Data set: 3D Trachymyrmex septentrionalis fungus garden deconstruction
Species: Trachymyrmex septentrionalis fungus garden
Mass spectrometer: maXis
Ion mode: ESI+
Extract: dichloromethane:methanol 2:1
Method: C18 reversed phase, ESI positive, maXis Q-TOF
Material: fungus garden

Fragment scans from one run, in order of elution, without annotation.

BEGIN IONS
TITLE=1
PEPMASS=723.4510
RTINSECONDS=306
142.941 4
216.132 4
251.159 5
261.105 4
263.107 4
263.150 4
354.176 4
371.131 4
380.106 4
386.145 3
398.033 4
490.117 4
492.234 4
519.308 4
531.217 4
539.267 6
596.249 4
620.017 4
665.492 4
673.450 4
705.444 9
723.447 100
END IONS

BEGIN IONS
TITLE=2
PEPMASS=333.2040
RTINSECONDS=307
102.090 12
105.069 4
123.118 11
134.067 4
137.039 4
145.050 4
157.015 4
162.035 4
167.079 3
193.039 4
202.071 3
202.108 21
221.030 3
223.054 4
228.116 4
275.109 4
282.182 5
285.176 6
288.130 4
313.215 3
319.763 3
333.202 100
END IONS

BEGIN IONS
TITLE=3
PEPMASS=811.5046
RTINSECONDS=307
103.080 5
121.092 5
173.088 5
177.105 7
238.129 5
243.004 5
243.065 5
245.153 5
257.122 5
279.127 5
296.924 5
333.204 14
334.205 7
335.219 5
355.186 10
367.180 14
383.278 5
385.187 6
453.187 8
682.377 5
793.491 13
811.511 100
END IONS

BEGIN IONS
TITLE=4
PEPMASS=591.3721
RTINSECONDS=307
133.065 7
145.104 6
161.125 4
162.079 4
197.187 5
201.121 8
213.037 5
216.137 7
279.185 6
281.136 7
297.012 4
305.212 5
333.204 14
334.207 6
349.179 6
367.177 9
407.185 15
408.189 6
498.066 5
533.365 6
573.358 15
591.368 100
END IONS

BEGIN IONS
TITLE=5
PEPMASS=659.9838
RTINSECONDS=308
209.081 13
331.163 10
333.202 29
334.207 4
347.185 11
348.187 5
349.174 53
349.191 55
350.173 14
351.183 10
351.214 9
367.179 100
368.179 21
369.194 11
385.189 49
386.193 14
657.378 7
END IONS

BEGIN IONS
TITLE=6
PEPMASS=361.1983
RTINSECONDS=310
95.089 7
109.100 5
110.071 7
117.000 5
145.052 6
166.163 5
169.097 6
184.127 9
197.135 5
202.107 11
228.128 6
233.160 6
246.040 5
249.109 6
273.108 5
285.182 8
303.158 14
329.166 12
329.196 5
339.220 5
359.245 6
361.199 100
END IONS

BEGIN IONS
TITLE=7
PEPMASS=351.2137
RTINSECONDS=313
102.093 1
191.041 1
203.060 1
209.050 1
209.076 2
210.055 1
211.093 19
212.099 3
213.042 2
227.063 5
228.063 3
239.087 3
245.069 13
246.073 5
247.076 2
249.063 3
250.068 1
263.075 6
264.092 1
265.068 1
349.192 2
351.213 100
END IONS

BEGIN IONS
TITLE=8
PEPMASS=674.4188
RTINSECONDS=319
142.021 5
186.070 6
201.093 17
202.100 6
245.083 100
246.087 14
END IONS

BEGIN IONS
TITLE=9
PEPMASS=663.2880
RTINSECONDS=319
107.090 8
109.104 12
123.116 7
155.014 4
161.134 6
175.147 7
261.109 4
333.202 11
334.204 13
335.217 30
336.224 5
337.184 5
337.235 57
337.272 100
338.238 8
338.275 34
347.179 5
353.194 8
368.143 5
383.161 4
602.032 6
622.027 8
END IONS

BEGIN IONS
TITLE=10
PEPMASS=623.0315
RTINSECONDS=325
269.938 4
287.948 5
290.927 4
291.937 4
331.953 10
351.958 7
393.971 21
395.965 5
413.976 13
415.973 15
455.987 18
457.978 5
475.995 21
477.989 36
478.992 4
540.006 91
541.010 11
558.015 29
559.022 4
623.033 100
END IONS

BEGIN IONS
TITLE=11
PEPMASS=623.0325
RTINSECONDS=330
283.019 4
287.948 4
289.944 7
290.926 5
291.938 5
311.948 5
331.953 12
333.948 5
351.961 9
353.958 5
373.961 5
393.969 27
413.977 14
415.972 15
455.988 20
457.985 6
475.993 23
477.988 38
540.005 100
541.007 11
558.016 34
623.032 86
END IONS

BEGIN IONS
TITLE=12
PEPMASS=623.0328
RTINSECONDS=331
289.944 7
291.938 4
331.954 11
351.960 9
353.953 5
373.965 4
393.971 24
413.977 12
415.972 14
455.987 21
457.985 6
475.993 19
477.988 37
478.988 4
540.005 96
541.006 12
558.017 33
623.031 100
END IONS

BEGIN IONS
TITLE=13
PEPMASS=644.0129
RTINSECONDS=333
186.104 7
289.006 5
331.188 100
332.193 47
333.191 13
335.219 93
336.220 17
337.227 11
END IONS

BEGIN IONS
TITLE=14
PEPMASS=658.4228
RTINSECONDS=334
127.032 7
185.095 18
186.105 43
187.112 5
230.096 100
231.100 11
331.187 24
332.193 5
337.277 5
347.152 29
348.157 9
349.161 7
351.190 4
353.171 21
365.161 54
366.163 18
367.178 12
369.203 7
560.400 5
578.413 17
579.405 5
614.435 6
END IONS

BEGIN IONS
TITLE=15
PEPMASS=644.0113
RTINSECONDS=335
331.187 100
332.192 32
333.203 46
334.204 16
335.221 24
337.234 5
644.011 7
END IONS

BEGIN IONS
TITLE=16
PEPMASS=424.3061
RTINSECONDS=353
95.086 7
112.043 5
124.039 100
125.047 7
127.112 6
137.131 5
145.050 9
159.038 9
175.032 5
176.022 5
185.098 9
187.091 5
194.092 5
214.052 8
215.176 5
268.186 6
292.037 6
349.169 7
356.132 7
357.198 5
397.195 5
424.304 81
END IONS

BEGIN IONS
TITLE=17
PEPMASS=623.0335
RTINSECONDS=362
287.948 5
289.941 7
291.937 4
329.956 4
331.954 13
351.958 9
353.955 6
373.959 4
393.970 23
413.976 15
415.972 15
455.985 19
457.982 7
475.993 21
477.988 39
478.987 4
540.007 100
541.009 14
558.017 33
559.021 4
623.032 95
END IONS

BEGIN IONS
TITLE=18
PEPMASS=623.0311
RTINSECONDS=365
287.949 4
289.940 6
290.930 5
329.958 5
331.953 11
333.948 5
351.958 9
373.965 4
391.971 4
393.970 19
413.977 12
415.972 15
455.988 19
457.983 5
475.992 21
477.989 39
478.986 4
540.005 99
541.008 12
558.016 33
623.031 100
END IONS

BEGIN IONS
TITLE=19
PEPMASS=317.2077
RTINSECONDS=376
101.024 6
109.098 6
119.089 6
124.117 9
126.012 7
143.100 6
145.048 10
155.099 8
159.059 8
173.126 7
180.088 7
186.109 6
215.121 8
227.055 7
245.236 6
260.061 20
261.064 6
304.185 5
317.207 100
END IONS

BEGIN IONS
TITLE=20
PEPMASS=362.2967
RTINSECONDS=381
95.086 5
102.093 96
103.097 7
110.101 4
123.120 38
124.121 7
140.143 9
145.053 8
165.165 5
202.109 26
258.172 6
283.263 79
284.179 11
284.266 21
302.195 55
303.202 5
340.319 100
341.242 5
341.324 24
END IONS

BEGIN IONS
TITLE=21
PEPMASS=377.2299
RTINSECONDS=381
123.116 15
126.027 10
137.099 6
149.134 11
157.100 10
202.106 10
283.170 6
289.141 18
292.207 7
293.187 6
302.197 6
313.089 6
313.176 29
314.196 5
315.185 5
337.219 10
339.189 32
345.204 18
351.179 11
366.332 8
372.263 6
377.228 100
END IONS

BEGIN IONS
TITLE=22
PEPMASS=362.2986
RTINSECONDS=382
102.092 48
103.091 6
123.118 65
124.123 5
128.106 13
140.148 5
143.082 4
202.107 15
283.227 5
283.264 99
284.187 7
284.265 24
297.158 4
300.285 7
301.140 6
302.198 23
303.202 11
307.259 7
337.188 7
339.240 5
340.320 100
341.323 20
END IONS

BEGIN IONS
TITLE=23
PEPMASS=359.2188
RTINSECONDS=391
95.090 3
102.076 4
102.094 11
109.093 3
120.061 3
123.125 4
183.133 3
202.110 10
202.160 4
210.108 3
216.121 3
283.259 8
312.301 6
339.387 4
340.320 13
342.901 3
359.220 100
END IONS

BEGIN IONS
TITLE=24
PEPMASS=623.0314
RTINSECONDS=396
287.949 5
289.942 8
290.927 6
331.953 14
333.949 5
351.961 9
353.955 6
373.964 6
393.970 27
395.966 6
413.977 13
415.973 14
455.987 21
457.982 6
475.994 22
477.989 40
478.987 5
540.006 100
541.007 10
558.017 33
559.017 5
623.033 88
END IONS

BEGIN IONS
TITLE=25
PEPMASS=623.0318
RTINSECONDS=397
269.939 5
287.948 5
289.944 8
290.927 5
291.940 5
331.954 14
351.960 9
353.956 7
373.964 5
393.970 23
395.964 5
413.978 18
415.972 16
455.988 23
457.981 5
475.994 24
477.991 44
478.989 5
540.006 100
541.008 13
558.016 36
623.032 94
END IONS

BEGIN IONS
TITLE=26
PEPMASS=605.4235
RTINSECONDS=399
123.116 1
153.050 1
156.004 1
184.144 1
215.144 1
229.102 1
261.096 1
293.133 1
323.040 1
413.300 1
416.969 1
437.227 1
467.311 2
468.309 1
484.310 1
602.421 1
605.422 100
END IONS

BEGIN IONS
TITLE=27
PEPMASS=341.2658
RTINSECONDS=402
103.095 3
145.048 5
149.132 4
155.036 3
173.080 3
227.149 3
255.174 3
259.176 3
283.262 56
284.271 7
296.325 4
316.924 3
322.330 3
323.222 4
329.201 3
339.185 3
341.268 100
END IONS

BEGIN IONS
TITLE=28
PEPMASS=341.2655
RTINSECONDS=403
123.118 6
143.038 6
162.137 7
185.094 6
202.114 6
258.173 10
283.229 9
283.264 75
284.266 9
322.342 6
324.357 7
341.266 100
END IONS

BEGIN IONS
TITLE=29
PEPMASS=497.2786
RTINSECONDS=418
235.050 2
253.060 3
309.123 3
385.155 3
441.215 41
442.219 10
482.231 2
497.277 100
END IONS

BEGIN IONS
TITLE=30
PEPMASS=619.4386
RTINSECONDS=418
289.944 5
331.953 9
351.959 6
353.955 6
393.971 21
395.966 5
413.975 14
415.971 11
455.986 17
457.982 6
475.995 20
477.989 39
540.007 97
541.009 9
558.017 36
619.440 100
END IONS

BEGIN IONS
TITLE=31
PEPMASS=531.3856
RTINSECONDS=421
251.050 11
307.113 16
311.292 1
349.181 1
363.172 25
364.181 3
419.231 5
531.386 100
END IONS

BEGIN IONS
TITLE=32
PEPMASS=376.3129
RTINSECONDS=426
95.088 6
102.093 64
103.095 5
116.069 10
123.119 33
128.111 8
202.110 15
302.196 54
303.199 12
311.294 70
312.295 11
328.323 4
368.353 100
369.355 20
END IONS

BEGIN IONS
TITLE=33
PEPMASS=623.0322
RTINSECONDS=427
269.937 6
289.943 7
290.928 5
291.938 6
309.951 5
331.954 14
351.959 10
353.956 6
373.966 5
393.970 24
395.966 5
413.975 15
415.972 14
455.987 23
457.983 6
475.993 21
477.989 37
478.990 5
540.005 100
541.009 13
558.018 30
623.031 88
END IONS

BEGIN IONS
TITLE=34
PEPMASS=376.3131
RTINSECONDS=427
102.093 80
103.097 5
109.105 6
116.072 38
117.074 5
123.116 24
157.105 5
159.119 5
199.151 5
202.107 11
203.105 5
246.158 4
283.269 5
284.191 5
302.197 53
303.196 8
311.296 78
312.298 17
368.352 100
369.349 25
370.370 5
374.296 18
END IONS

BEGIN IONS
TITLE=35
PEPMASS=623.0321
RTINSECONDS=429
125.993 4
287.947 5
289.942 8
331.953 14
333.948 6
351.959 12
353.955 7
373.966 5
393.970 23
395.967 6
413.977 14
415.971 16
455.987 22
457.981 7
475.993 25
477.989 40
478.983 4
540.006 100
541.009 12
558.017 33
559.020 5
623.033 87
END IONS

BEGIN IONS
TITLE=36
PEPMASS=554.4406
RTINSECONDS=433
102.093 10
123.118 16
283.263 43
284.269 8
340.320 100
341.323 31
366.332 4
554.442 8
END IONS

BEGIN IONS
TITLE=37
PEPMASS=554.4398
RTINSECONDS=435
102.094 14
123.120 15
283.263 43
284.267 8
340.319 100
341.322 22
552.610 6
554.437 9
END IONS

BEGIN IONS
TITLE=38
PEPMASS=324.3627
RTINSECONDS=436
119.089 3
138.093 3
139.139 2
170.078 3
175.151 2
187.115 3
202.103 3
220.883 3
225.118 4
227.147 2
233.149 2
243.139 2
248.240 2
252.284 2
267.119 2
283.149 3
284.287 2
284.339 2
295.154 2
322.299 2
322.344 16
324.361 100
END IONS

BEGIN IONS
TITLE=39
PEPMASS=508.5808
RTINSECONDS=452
95.092 2
140.140 1
141.085 2
165.127 1
175.116 2
183.134 1
192.114 2
215.063 1
228.152 1
254.284 2
256.300 3
271.238 1
283.271 2
284.334 5
285.333 2
320.224 2
375.318 1
380.738 2
449.297 2
465.300 2
506.576 2
508.579 100
END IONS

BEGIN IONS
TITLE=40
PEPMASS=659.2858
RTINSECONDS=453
118.092 4
148.935 5
155.010 4
173.081 5
191.105 4
226.937 5
228.084 4
229.157 4
235.085 4
237.167 4
247.074 4
263.028 4
312.361 5
323.199 4
335.218 5
336.198 4
347.256 6
353.175 4
361.156 5
375.268 4
391.168 7
659.287 100
END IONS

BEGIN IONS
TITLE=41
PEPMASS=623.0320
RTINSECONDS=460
289.944 5
291.939 4
331.953 10
351.960 8
353.956 5
393.970 18
413.976 12
415.971 11
455.987 16
457.984 4
475.993 20
477.990 35
478.985 4
540.007 89
541.009 12
558.018 30
623.032 100
END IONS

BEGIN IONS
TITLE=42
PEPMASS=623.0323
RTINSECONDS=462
287.947 4
289.943 6
331.954 11
333.949 4
351.960 8
353.956 5
393.971 18
413.977 13
415.973 13
455.987 18
457.983 7
475.993 21
477.989 36
478.988 5
540.006 100
541.006 11
558.016 32
623.032 100
END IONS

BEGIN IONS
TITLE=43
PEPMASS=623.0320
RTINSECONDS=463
289.943 7
290.928 4
331.952 9
333.947 5
351.961 10
352.942 4
393.971 20
395.965 4
413.974 14
415.972 14
455.988 18
457.983 6
475.994 22
477.988 40
478.979 5
540.006 100
541.010 11
558.017 32
559.019 4
623.033 94
END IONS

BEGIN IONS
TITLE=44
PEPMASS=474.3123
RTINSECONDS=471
230.089 4
250.061 37
251.047 8
306.125 96
307.130 15
362.187 100
363.192 25
364.196 6
418.256 6
END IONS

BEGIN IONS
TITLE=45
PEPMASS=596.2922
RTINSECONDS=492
138.000 1
441.215 2
497.278 6
498.284 2
592.672 4
593.678 9
594.682 2
596.292 100
END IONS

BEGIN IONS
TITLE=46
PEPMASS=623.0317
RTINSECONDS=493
287.947 5
289.943 9
290.929 4
331.954 9
351.960 7
353.956 5
373.961 5
393.971 23
413.978 13
415.973 13
455.988 18
457.986 4
475.993 21
477.990 39
478.992 4
540.007 98
541.007 13
558.017 34
559.020 4
620.710 4
621.394 5
623.033 100
END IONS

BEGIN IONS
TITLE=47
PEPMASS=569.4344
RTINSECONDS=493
157.101 40
158.109 6
163.113 8
219.175 36
220.178 6
251.144 27
252.146 5
307.205 31
363.268 100
364.272 26
513.370 8
566.652 13
567.654 5
569.435 61
END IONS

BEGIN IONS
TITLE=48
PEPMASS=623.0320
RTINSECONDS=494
269.938 4
287.951 4
289.941 5
290.928 4
311.948 4
331.953 7
351.961 7
353.955 5
393.971 15
413.975 11
415.972 12
455.986 16
457.984 5
475.994 17
477.988 32
478.984 4
540.006 84
541.010 11
558.015 30
559.023 4
620.706 8
623.032 100
END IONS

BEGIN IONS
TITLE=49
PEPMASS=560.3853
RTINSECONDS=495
291.078 10
347.140 35
348.141 6
403.203 100
404.208 22
405.209 5
459.265 34
460.269 13
515.330 14
516.329 6
END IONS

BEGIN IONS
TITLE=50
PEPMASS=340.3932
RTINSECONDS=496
256.263 11
257.266 4
298.310 13
299.312 2
338.342 2
340.393 100
END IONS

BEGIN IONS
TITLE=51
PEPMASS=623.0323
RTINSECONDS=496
269.936 6
287.948 4
289.943 5
331.954 10
351.960 9
353.956 6
373.965 4
393.970 21
413.977 16
415.973 11
455.985 18
457.980 7
475.992 25
477.989 35
540.006 100
541.010 11
558.017 33
620.706 8
623.032 98
END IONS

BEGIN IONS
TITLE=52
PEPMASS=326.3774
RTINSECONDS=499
95.090 6
123.046 5
149.126 6
157.102 7
161.090 5
165.116 6
173.129 8
179.067 6
181.172 5
203.129 5
211.145 9
219.048 7
241.193 6
269.186 6
269.240 6
283.309 5
284.332 17
326.376 100
END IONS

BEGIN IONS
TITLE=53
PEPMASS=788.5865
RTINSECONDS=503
126.092 11
138.091 12
155.142 5
184.074 100
185.077 8
257.227 6
273.219 4
278.244 9
290.254 7
291.246 4
292.267 9
300.288 7
308.254 4
393.294 4
394.307 8
413.257 10
414.269 4
448.368 4
451.347 5
556.507 5
608.511 5
617.477 5
END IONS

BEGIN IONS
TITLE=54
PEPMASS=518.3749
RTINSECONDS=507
249.067 8
305.130 34
361.192 100
362.196 23
417.254 40
418.259 12
473.318 10
END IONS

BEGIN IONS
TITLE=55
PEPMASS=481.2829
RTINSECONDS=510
328.358 1
481.283 100
END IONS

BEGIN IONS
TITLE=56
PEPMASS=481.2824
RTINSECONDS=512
102.092 3
172.184 3
172.200 3
198.152 3
200.234 5
205.161 3
228.273 6
256.297 13
257.298 3
283.261 3
284.331 6
285.327 4
299.072 3
328.357 27
355.220 3
356.388 3
382.369 3
383.366 3
425.831 3
438.344 3
448.477 3
481.281 100
END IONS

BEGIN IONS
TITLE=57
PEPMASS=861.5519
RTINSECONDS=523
149.062 16
163.113 12
219.175 10
259.168 35
260.172 10
267.118 7
309.134 7
415.174 100
416.180 31
471.238 69
472.240 23
473.245 7
527.300 71
528.301 26
563.228 30
564.249 5
581.243 6
583.357 8
619.282 9
676.341 9
731.419 9
861.550 11
END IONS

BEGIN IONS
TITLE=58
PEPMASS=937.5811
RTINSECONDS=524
121.076 2
193.124 2
219.178 2
247.067 2
259.169 12
260.171 6
261.181 3
269.145 2
337.272 2
415.174 7
416.178 3
461.261 2
466.337 2
471.226 3
527.297 8
528.292 2
637.459 2
659.395 2
732.431 2
933.557 2
935.565 30
937.579 100
END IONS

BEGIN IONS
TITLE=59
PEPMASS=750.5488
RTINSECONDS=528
123.082 1
173.135 1
184.076 1
201.120 1
217.071 1
276.266 1
320.251 1
340.228 1
340.291 1
367.337 1
470.317 1
483.389 1
493.418 1
496.324 1
577.371 1
622.443 1
747.938 1
748.544 1
748.874 1
750.549 100
END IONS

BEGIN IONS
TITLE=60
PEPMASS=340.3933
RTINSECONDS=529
111.083 1
121.103 1
124.114 1
135.118 1
144.137 1
153.123 1
157.100 1
171.122 1
193.032 1
198.221 1
226.252 1
280.298 1
296.331 1
311.176 1
327.213 1
338.342 10
340.393 100
END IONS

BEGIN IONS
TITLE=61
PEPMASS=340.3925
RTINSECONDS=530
95.084 1
100.084 1
100.114 1
107.085 1
109.104 1
111.082 1
111.120 1
112.089 1
149.135 1
166.159 1
173.169 1
180.173 1
194.194 1
196.202 1
197.132 1
226.225 1
250.251 1
271.247 1
296.329 1
303.326 1
338.342 11
340.392 100
END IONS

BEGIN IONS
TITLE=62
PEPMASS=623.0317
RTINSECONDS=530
269.936 5
289.941 9
291.940 4
331.953 10
333.949 4
341.206 9
351.960 8
373.964 5
393.971 21
413.977 14
415.970 14
455.988 18
475.993 22
477.989 40
478.983 5
540.004 100
541.008 12
558.015 28
559.021 5
620.706 16
621.450 7
623.031 97
END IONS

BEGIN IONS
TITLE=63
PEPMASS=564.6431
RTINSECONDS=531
251.046 6
307.108 15
308.113 4
363.171 36
364.174 10
419.232 12
420.237 5
475.295 5
476.300 2
564.641 100
END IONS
